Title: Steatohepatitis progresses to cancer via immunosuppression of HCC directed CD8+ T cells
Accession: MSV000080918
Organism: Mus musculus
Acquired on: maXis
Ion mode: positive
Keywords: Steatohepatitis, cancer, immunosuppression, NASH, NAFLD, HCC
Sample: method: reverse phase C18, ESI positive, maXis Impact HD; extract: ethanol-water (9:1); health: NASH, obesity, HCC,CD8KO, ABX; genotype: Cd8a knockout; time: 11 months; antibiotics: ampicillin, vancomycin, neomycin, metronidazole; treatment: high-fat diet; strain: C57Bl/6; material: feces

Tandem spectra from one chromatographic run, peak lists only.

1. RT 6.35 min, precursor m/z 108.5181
strong (>30%): 77.996 87.005 96.005 105.008

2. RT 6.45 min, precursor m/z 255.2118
strong (>30%): 173.134
medium (5-30%): 128.068 131.086 132.091 143.085 185.132 186.137 190.101 212.085 213.065 217.031 231.079 235.117 255.212

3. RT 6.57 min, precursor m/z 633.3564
strong (>30%): 633.357
medium (5-30%): 81.069 315.189 318.291 520.305 536.241 631.326 631.376
weak (<5%): 161.133 203.147 319.302 500.289 522.353 630.346

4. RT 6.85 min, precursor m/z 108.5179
strong (>30%): 87.004 96.009
medium (5-30%): 86.007 86.968 89.118 95.012 95.927 97.008 105.014 106.012
weak (<5%): 90.951

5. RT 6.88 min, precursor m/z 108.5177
strong (>30%): 87.003 96.010
medium (5-30%): 77.996

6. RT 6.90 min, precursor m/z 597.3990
strong (>30%): 385.347 462.270 463.267 480.277 498.292 561.373
medium (5-30%): 141.019 208.067 337.254 383.337 386.351 403.355 595.325 595.381

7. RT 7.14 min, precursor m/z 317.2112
strong (>30%): 187.112 299.197 315.195 317.213
medium (5-30%): 120.080 147.082 149.097 166.084 188.117 227.144 253.197 272.210 282.280 300.292

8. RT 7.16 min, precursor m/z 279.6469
strong (>30%): 81.065 86.095 109.103 118.922 136.932 149.017 159.079 165.128 177.127 184.072 240.093 264.264 265.261 265.828

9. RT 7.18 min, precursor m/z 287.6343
strong (>30%): 119.087 125.001 184.075 240.099 256.004
medium (5-30%): 86.095 101.023 140.979 178.028 196.932 205.041 252.951 273.969 280.151

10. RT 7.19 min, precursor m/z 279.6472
strong (>30%): 104.106 110.042 137.132 158.037 163.017 167.048 178.054 181.124 184.076 213.960 215.185 236.165 240.101 277.952

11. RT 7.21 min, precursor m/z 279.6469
strong (>30%): 81.068 86.059 108.045 118.921 154.943 184.073 190.093 228.977 240.053 240.100 241.192 247.803 252.266 261.113

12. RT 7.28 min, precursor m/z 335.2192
strong (>30%): 335.217
medium (5-30%): 84.079 114.037 128.050 160.041 173.815 177.139 242.167 285.035 285.132 305.230 314.156 319.239 333.203
